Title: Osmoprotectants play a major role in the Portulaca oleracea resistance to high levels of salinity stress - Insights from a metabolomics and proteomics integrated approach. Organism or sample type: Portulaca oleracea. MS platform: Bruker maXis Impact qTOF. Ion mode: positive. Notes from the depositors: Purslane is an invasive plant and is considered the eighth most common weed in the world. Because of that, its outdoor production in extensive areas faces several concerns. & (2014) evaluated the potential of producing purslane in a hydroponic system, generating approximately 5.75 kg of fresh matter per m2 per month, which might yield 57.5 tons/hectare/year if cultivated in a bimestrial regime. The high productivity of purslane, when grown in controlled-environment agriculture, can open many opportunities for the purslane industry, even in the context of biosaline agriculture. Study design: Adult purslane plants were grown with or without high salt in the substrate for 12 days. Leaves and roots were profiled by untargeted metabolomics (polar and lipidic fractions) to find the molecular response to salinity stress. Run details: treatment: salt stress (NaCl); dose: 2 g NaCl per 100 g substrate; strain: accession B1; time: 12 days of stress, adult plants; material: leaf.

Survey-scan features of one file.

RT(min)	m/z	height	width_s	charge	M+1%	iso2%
2.55	501.334	8.1e3	4	1	31	12
2.55	838.571	4.1e3	7	-	-	-
2.56	485.360	1.3e4	7	1	37	9
2.56	415.358	3.2e3	6	1	42	-
2.57	932.630	1.2e4	7	1	59	-
2.58	839.574	2.5e3	6	-	-	-
2.59	937.585	1.4e4	5	1	61	19
2.63	958.645	1.1e4	7	1	64	20
2.63	754.536	2.5e3	9	1	55	-
2.64	598.416	2.6e3	7	-	-	-
2.65	963.600	1.4e4	7	1	59	-
2.65	613.386	3.3e3	8	-	-	-
2.67	568.428	5.9e4	8	1	46	13
2.67	597.412	5.3e3	8	-	-	-
2.67	476.365	2.5e3	7	1	41	-
2.68	395.368	4.6e3	7	1	37	-
2.68	285.279	2.7e3	6	-	-	-
2.70	760.488	2.9e3	6	1	53	-
2.71	585.413	1.2e4	7	1	40	-
2.71	383.367	1.2e4	7	1	35	7
2.72	738.506	2.1e4	7	1	47	-
2.72	601.386	7.8e3	7	1	43	16
2.72	580.457	4.4e3	6	1	44	14
2.72	690.506	3.8e3	8	-	-	-
2.75	803.539	6.5e3	8	-	-	-
2.76	780.554	2.9e5	7	1	43	11
2.76	551.503	1.2e4	7	1	40	11
2.76	723.517	1.1e4	7	1	50	21
2.77	740.542	9.8e3	7	1	38	-
2.77	783.563	7.2e3	8	1	33	-
2.77	745.498	4.7e3	7	1	40	-
2.77	1195.820	3.1e3	6	1	53	-
2.77	802.537	1.4e4	11	-	-	-
2.77	366.374	2.9e3	7	1	37	-
2.77	938.510	2.8e3	6	-	-	-
2.79	522.598	5.7e3	8	1	50	-
2.79	1194.817	3.8e3	7	-	-	-
2.80	742.539	4.2e3	8	1	47	20
2.81	818.510	4.2e3	10	-	-	-
2.81	311.295	3.4e3	6	-	-	-
2.83	816.509	2.3e4	8	-	-	-
2.85	766.558	5.7e3	7	1	54	-
2.85	749.533	5.2e3	7	1	50	25
2.85	716.520	3.7e3	20	-	-	-
2.85	867.519	2.3e3	7	-	-	-
2.86	799.533	1.6e5	7	1	50	14
2.86	794.577	1.4e5	7	1	44	14
2.86	815.506	4.7e4	8	-	-	-
2.86	817.510	1.1e4	8	-	-	-
2.86	445.368	9.3e3	16	-	-	-
2.86	577.518	4.5e3	6	-	-	-
2.86	1576.079	3.5e3	4	1	84	58
2.87	615.497	1.3e4	7	1	47	13
2.87	777.550	2.7e3	7	-	-	-
2.87	730.537	2.6e3	9	1	45	-
2.90	446.371	3.2e3	15	-	-	-
2.93	615.402	2.6e4	8	1	38	16
2.94	397.383	8.6e4	7	1	34	6
2.94	599.428	6.0e4	8	1	39	10
2.94	594.473	3.0e4	8	1	40	-
2.94	939.600	1.5e4	6	1	55	19
2.94	934.645	1.3e4	7	1	62	20
2.94	1175.867	1.1e4	5	1	92	36
2.94	1191.842	2.8e3	4	1	70	39
2.95	667.415	3.5e3	8	1	43	-
2.97	1045.805	6.7e3	4	1	56	31
3.00	448.389	2.5e3	7	-	-	-
3.02	429.373	1.3e5	7	1	36	-
3.02	469.365	3.9e4	7	1	32	7
3.02	485.340	2.2e4	6	1	34	11
3.02	915.740	8.3e3	6	1	71	23
3.02	447.382	4.3e3	8	-	-	-
3.04	714.506	1.7e4	8	1	43	-
3.05	736.489	2.5e3	7	-	-	-
3.08	501.333	2.6e3	7	1	36	-
3.09	762.503	3.4e3	8	1	53	-
3.10	756.554	2.7e5	8	1	43	12
3.10	740.522	2.4e4	8	1	48	17
3.10	778.535	1.4e4	8	1	45	-
3.10	846.523	2.5e3	9	1	65	-
3.10	449.376	2.5e3	14	-	-	-
3.11	445.368	1.0e4	10	1	41	-
3.11	914.509	3.2e3	8	1	47	-
3.11	794.509	2.8e3	7	1	52	29
3.12	453.334	4.1e3	7	1	38	-
3.12	485.303	3.3e3	9	-	-	-
3.12	431.352	5.7e4	7	1	34	7
3.12	485.357	2.6e3	4	1	35	-
3.15	940.525	3.1e3	10	1	66	-
3.16	782.570	3.5e5	9	1	44	11
3.16	617.418	2.4e3	8	1	49	-
3.17	804.551	1.6e4	11	1	49	-
3.17	451.357	4.5e3	7	1	40	-
3.17	409.383	3.6e3	13	-	-	-
3.17	820.525	3.5e3	14	-	-	-
3.17	491.349	3.3e3	8	-	-	-
3.17	601.443	3.3e3	7	1	56	-
3.17	792.510	2.5e3	8	-	-	-
3.18	872.538	2.8e3	11	1	60	-
3.19	745.557	2.4e3	10	1	35	-
3.20	965.616	1.5e4	9	1	58	22
3.20	960.661	1.2e4	8	1	65	26
3.20	806.557	2.4e3	11	-	-	-
3.21	775.532	9.1e3	8	1	52	19
3.21	747.607	2.4e3	10	1	66	-
3.22	490.473	1.1e4	8	-	-	-
3.22	744.553	5.0e3	10	-	-	-
3.22	791.507	4.0e3	8	-	-	-
3.23	405.373	3.0e3	18	-	-	-
3.24	491.476	4.5e3	8	-	-	-
3.24	788.624	3.0e3	9	-	-	-
3.26	810.605	2.8e3	9	1	57	-
3.27	465.392	3.4e3	7	-	-	-
3.27	617.513	4.2e3	8	1	46	-
3.27	443.410	2.5e3	9	-	-	-
3.28	801.548	5.7e4	8	1	53	17
3.28	796.593	3.9e4	8	1	50	17
3.28	817.522	2.3e4	9	1	51	27
3.28	910.645	3.4e3	8	-	-	-
3.29	915.601	4.5e3	8	1	47	21
3.39	732.553	3.2e3	9	-	-	-
3.41	941.616	4.4e3	7	-	-	-
3.42	550.628	3.6e3	9	-	-	-
3.42	936.660	3.1e3	8	1	58	26
3.44	942.619	2.7e3	8	1	45	-
3.45	770.569	5.9e3	12	-	-	-
3.46	438.347	2.6e3	9	-	-	-
3.47	771.572	3.2e3	13	-	-	-
3.50	716.522	3.5e4	8	1	49	14
3.50	416.365	1.6e4	8	-	-	-
3.50	417.371	8.1e3	8	-	-	-
3.50	415.357	6.9e3	8	-	-	-
3.51	738.503	5.6e3	7	1	36	-
3.51	454.321	6.4e3	8	1	36	15
3.51	760.486	2.9e3	9	-	-	-
3.52	651.437	3.1e3	8	-	-	-
3.54	630.509	3.1e3	8	1	55	19
3.54	635.463	3.0e3	8	1	41	-
3.55	758.570	4.5e5	9	1	39	10
3.55	780.551	1.9e4	11	1	53	-
3.55	916.525	5.0e3	11	1	59	-
3.56	848.537	4.0e3	10	1	57	26
3.57	796.525	3.9e3	9	1	54	33
3.62	794.526	2.5e3	9	-	-	-
3.63	742.538	7.9e3	8	1	56	19
3.66	962.676	8.4e3	9	1	62	26
3.66	773.595	3.0e3	9	1	39	-
3.66	967.632	1.2e4	9	1	58	22
3.67	778.552	5.1e3	10	1	34	-
3.69	784.585	2.4e5	11	1	46	12
3.69	806.567	1.2e4	12	1	46	17
3.69	793.522	4.3e3	9	-	-	-
3.70	777.548	1.0e4	8	-	-	-
3.70	772.593	5.2e3	8	-	-	-
3.70	942.540	3.5e3	10	1	54	25
3.70	874.554	2.9e3	9	1	57	-
3.72	822.540	2.4e3	17	-	-	-
3.75	746.569	3.8e3	11	1	58	21
3.80	932.507	2.6e3	10	-	-	-
3.81	906.513	1.4e4	7	-	-	-
3.83	819.538	6.1e3	8	1	59	24
3.84	803.564	1.8e4	8	1	54	18
3.85	907.521	7.9e4	8	1	76	40
3.85	798.608	9.6e3	9	1	56	-
3.85	945.477	4.6e3	9	1	80	54
3.86	929.503	1.3e4	8	1	82	42
3.89	421.401	2.8e3	8	-	-	-
3.92	381.409	2.5e3	8	-	-	-
3.97	772.584	9.9e3	10	1	48	15
3.98	897.710	3.0e3	10	1	87	43
3.99	431.388	2.0e5	9	1	28	5
3.99	469.341	1.4e4	10	1	36	-
3.99	452.362	1.2e4	10	-	-	-
3.99	453.368	1.1e4	9	1	33	8
3.99	881.735	8.2e3	9	1	77	36
3.99	485.359	4.9e3	9	1	28	-
4.00	429.373	1.0e5	9	-	-	-
4.00	430.379	9.0e4	11	-	-	-
4.00	445.368	2.5e4	9	1	35	15
4.00	468.336	2.1e4	10	-	-	-
4.01	501.334	2.6e3	10	1	46	31
4.02	734.569	4.2e3	11	1	59	-
4.04	818.661	2.4e3	11	-	-	-
4.05	819.537	3.6e3	5	1	64	23
4.06	633.527	3.6e3	9	-	-	-
4.07	838.637	1.4e4	9	1	49	19
4.07	854.611	3.1e3	8	1	63	30
4.08	816.655	1.2e4	9	1	54	-
4.08	718.537	7.7e3	10	1	50	-
4.10	632.524	7.9e3	8	-	-	-
4.11	653.453	8.8e3	6	1	47	17
4.11	637.479	6.0e3	8	1	59	23
4.12	518.504	1.1e4	9	1	39	-
4.15	918.541	4.0e3	10	1	54	24
4.16	760.585	2.4e5	10	1	43	12
4.16	782.567	1.3e4	11	1	55	-
4.17	798.541	2.8e3	10	1	50	-
4.18	413.267	8.7e3	245	-	-	-
4.18	850.553	3.2e3	9	1	50	23
4.25	429.240	5.2e3	59	-	-	-
4.27	969.648	3.3e3	10	1	59	-
4.31	779.564	3.3e3	10	-	-	-
4.32	774.608	2.4e3	9	-	-	-
4.38	744.553	1.1e4	10	1	49	-
4.38	944.556	3.0e3	15	-	-	-
4.43	876.569	2.4e3	14	1	62	-
4.44	786.601	1.9e5	13	1	46	13
4.45	808.582	1.0e4	13	1	56	19
4.45	445.368	4.9e3	11	-	-	-
4.52	533.411	3.8e3	9	-	-	-
4.55	517.438	2.9e3	10	1	46	-
4.56	663.454	4.3e4	9	1	45	14
4.57	680.480	1.9e4	9	1	45	13
4.57	701.409	7.8e3	9	1	58	24
4.57	685.435	6.7e3	9	1	44	17
4.58	852.653	2.6e3	10	-	-	-
4.61	805.580	8.8e3	11	1	57	-
4.61	821.554	3.6e3	11	1	56	-
4.62	800.624	4.9e3	11	1	66	-
4.64	591.498	2.4e3	9	-	-	-
4.65	613.480	1.2e4	9	1	47	13
4.65	608.525	1.1e4	9	1	46	-
4.65	774.600	5.4e3	12	1	64	22
4.66	313.274	2.4e3	8	-	-	-
4.66	629.454	1.3e4	10	1	54	-
4.71	639.496	8.6e3	10	1	45	12
4.71	455.422	7.5e3	10	1	37	-
4.71	471.397	4.4e3	9	1	48	16
4.71	409.383	2.7e3	8	1	39	-
4.72	655.470	9.9e3	10	1	45	17
4.72	432.457	2.4e3	8	-	-	-
4.73	634.540	9.5e3	10	1	42	14
4.73	415.430	8.4e3	9	1	37	-
4.75	427.393	5.1e3	11	1	41	-
4.79	445.368	3.3e3	9	1	48	-
4.87	812.616	2.5e3	13	-	-	-
4.89	429.373	9.4e3	13	1	32	-
4.94	920.557	5.0e3	13	1	53	-
4.94	853.573	2.3e3	13	-	-	-
4.95	784.583	2.1e4	12	1	45	-
4.97	762.602	4.2e5	10	1	41	10
4.97	852.570	4.9e3	10	-	-	-
4.97	800.557	4.0e3	10	1	54	29
5.05	383.367	5.5e3	11	-	-	-
5.05	471.794	3.4e3	2	-	-	-
5.05	489.806	2.9e3	5	-	-	-
5.06	882.643	5.0e3	11	1	64	-
5.08	866.669	2.5e4	11	1	47	19
5.08	844.687	2.1e4	11	1	57	-
5.10	846.694	4.1e3	11	-	-	-
5.13	791.626	2.7e3	13	-	-	-
5.13	811.602	2.5e3	13	-	-	-
5.16	427.393	4.7e3	13	-	-	-
5.17	788.617	7.8e4	12	1	50	15
5.19	810.597	4.5e3	14	-	-	-
5.32	465.350	2.8e3	10	1	46	-
5.34	631.470	1.6e4	10	1	42	19
5.34	444.421	3.8e3	10	1	42	-
5.35	615.496	2.2e4	9	1	44	11
5.35	610.541	2.0e4	10	-	-	-
5.35	612.547	2.7e3	4	-	-	-
5.35	313.274	5.3e3	6	1	30	-
5.35	575.504	2.7e3	9	1	47	-
5.36	409.383	3.7e3	21	-	-	-
5.36	449.375	3.6e3	11	-	-	-
5.36	807.596	3.0e3	10	1	65	28
5.37	611.544	8.8e3	10	-	-	-
5.37	337.274	4.2e3	6	1	32	-
5.45	569.381	6.2e3	58	1	39	15
5.46	547.400	8.3e3	205	-	-	-
5.47	397.384	3.2e4	10	1	31	7
5.48	437.376	3.3e3	10	1	44	-
5.51	636.556	7.7e3	10	1	50	-
5.52	814.632	5.0e3	15	-	-	-
5.53	641.512	6.8e3	11	1	51	17
5.55	657.485	5.9e3	10	1	54	30
5.55	815.636	2.6e3	16	-	-	-
5.59	413.378	6.7e3	11	1	35	-
5.63	489.805	4.3e3	4	-	-	-
5.63	471.795	2.9e3	3	-	-	-
5.65	880.685	4.2e3	11	1	52	27
5.65	858.702	3.0e3	12	1	65	30
5.81	636.556	5.1e3	10	1	55	23
5.82	657.485	5.0e3	11	-	-	-
5.82	641.511	4.3e3	10	1	51	17
5.84	915.524	1.1e4	11	1	76	50
5.84	960.522	4.0e3	12	1	79	-
5.84	931.498	3.4e3	10	1	70	-
5.86	893.541	1.2e5	10	1	59	29
5.86	892.535	7.0e4	9	-	-	-
5.86	937.531	2.6e3	11	-	-	-
5.86	938.535	2.4e3	10	1	46	-
5.99	601.474	3.3e3	7	-	-	-
6.02	586.359	3.6e3	43	-	-	-
6.02	591.496	3.1e3	11	1	47	-
6.04	313.274	2.3e3	22	-	-	-
6.05	607.470	3.6e3	10	1	54	-
6.14	850.674	3.5e3	11	1	57	-
6.18	451.357	6.4e3	11	1	38	14
6.20	473.339	2.4e3	11	-	-	-
6.23	633.485	6.3e3	12	1	47	23
6.23	617.512	5.8e3	11	1	47	-
6.24	612.556	4.6e3	11	1	48	-
6.26	873.722	3.7e3	12	-	-	-
6.28	894.700	7.5e3	12	1	63	25
6.29	872.718	6.3e3	12	-	-	-
6.34	471.795	4.0e3	2	-	-	-
6.38	601.474	7.2e3	12	1	52	22
6.39	580.545	6.1e3	11	1	51	-
6.39	585.501	5.3e3	12	1	52	15
6.39	545.508	3.3e3	10	1	40	-
6.41	816.648	2.4e3	19	-	-	-
6.44	766.633	2.7e3	12	-	-	-
6.46	788.608	7.3e3	14	-	-	-
6.47	748.614	3.6e3	13	-	-	-
6.49	789.615	1.3e4	12	1	52	20
6.49	804.582	5.0e3	12	-	-	-
6.49	805.589	2.2e4	11	1	53	23
6.50	784.660	1.4e4	12	1	61	20
6.50	749.622	1.1e4	12	1	54	15
6.64	659.501	7.2e3	11	1	54	-
6.64	643.527	6.0e3	12	1	47	-
6.65	638.572	5.8e3	12	1	49	-
6.67	483.493	1.2e4	11	1	37	9
6.67	500.519	5.7e3	10	1	51	-
6.67	518.530	3.4e3	12	1	49	-
6.68	539.459	1.4e4	11	1	39	18
6.68	523.485	1.1e4	11	1	39	-
6.74	427.394	1.0e4	10	1	29	-
6.84	842.664	4.4e3	16	1	58	-
6.84	294.939	4.1e3	130	-	-	-
6.90	288.922	3.3e3	182	-	-	-
7.02	414.270	2.7e3	48	-	-	-
7.19	585.356	6.4e3	132	-	-	-
7.29	903.562	2.4e3	14	-	-	-
7.38	489.807	7.1e3	3	1	18	-
7.38	294.921	6.7e3	2	1	11	-
7.38	379.014	5.1e3	2	-	-	-
7.38	471.869	4.9e3	2	-	-	-
7.38	322.951	4.4e3	2	-	-	-
7.38	350.983	4.0e3	2	-	-	-
7.38	499.899	3.8e3	2	-	-	-
7.38	336.967	3.6e3	2	-	-	-
7.38	485.848	3.6e3	2	-	-	-
7.38	513.842	3.2e3	3	-	-	-
7.38	499.828	2.7e3	2	-	-	-
7.38	309.943	2.5e3	2	-	-	-
7.38	485.812	2.4e3	3	-	-	-
7.38	308.935	2.4e3	2	-	-	-
7.39	471.796	8.7e3	3	1	14	-
7.39	453.785	4.5e3	3	-	-	-
7.39	531.853	4.3e3	2	-	-	-
7.39	495.833	2.3e3	2	-	-	-
7.44	868.679	3.5e3	20	1	82	-
7.51	856.679	2.6e3	16	1	68	-
7.55	337.384	3.3e3	13	-	-	-
7.56	419.386	5.4e3	11	-	-	-
7.58	414.431	3.0e3	13	-	-	-
7.67	661.517	2.8e3	12	1	44	-
7.67	645.543	2.6e3	12	1	54	-
7.83	844.679	2.7e3	16	-	-	-
8.07	495.833	3.7e3	3	-	-	-
8.07	336.931	3.5e3	4	-	-	-
8.08	471.796	1.4e4	2	1	14	-
8.08	489.807	1.1e4	2	-	-	-
8.08	379.014	9.8e3	3	-	-	-
8.08	531.853	5.6e3	3	-	-	-
8.08	568.429	2.6e3	9	-	-	-
8.10	828.648	3.0e3	14	-	-	-
8.15	485.303	2.3e3	56	-	-	-
8.29	870.695	9.1e3	20	-	-	-
8.34	871.699	6.0e3	20	1	34	-
8.43	820.574	2.9e3	24	-	-	-
8.48	798.640	3.5e3	41	1	65	-
8.49	819.569	4.9e3	19	-	-	-
8.58	329.172	2.4e3	30	-	-	-
8.60	805.585	3.0e3	61	-	-	-
9.05	471.796	2.7e3	3	-	-	-
9.07	551.556	1.2e4	14	-	-	-
9.08	607.522	2.1e4	13	1	51	17
9.08	586.593	1.3e4	14	1	44	13
9.08	568.582	6.9e3	13	1	52	-
9.09	591.548	1.3e4	14	1	53	-
9.10	552.559	5.4e3	14	-	-	-
9.16	747.608	6.7e3	33	1	76	-
9.17	884.711	4.1e3	18	-	-	-
9.28	803.575	9.1e3	44	1	59	-
9.29	787.600	7.2e3	41	1	65	-
9.29	784.652	2.6e3	24	-	-	-
9.37	872.711	6.8e3	22	-	-	-
9.39	782.645	1.3e4	23	-	-	-
9.42	783.648	8.6e3	21	-	-	-
9.43	697.590	5.5e3	79	-	-	-
9.43	873.715	4.0e3	21	-	-	-
9.51	425.436	4.4e3	11	-	-	-
9.52	447.418	6.7e3	16	1	47	-
9.52	698.594	3.2e3	59	1	47	-
9.53	713.564	9.4e3	98	-	-	-
9.53	365.415	6.9e3	10	-	-	-
9.54	442.463	8.7e3	12	1	36	-
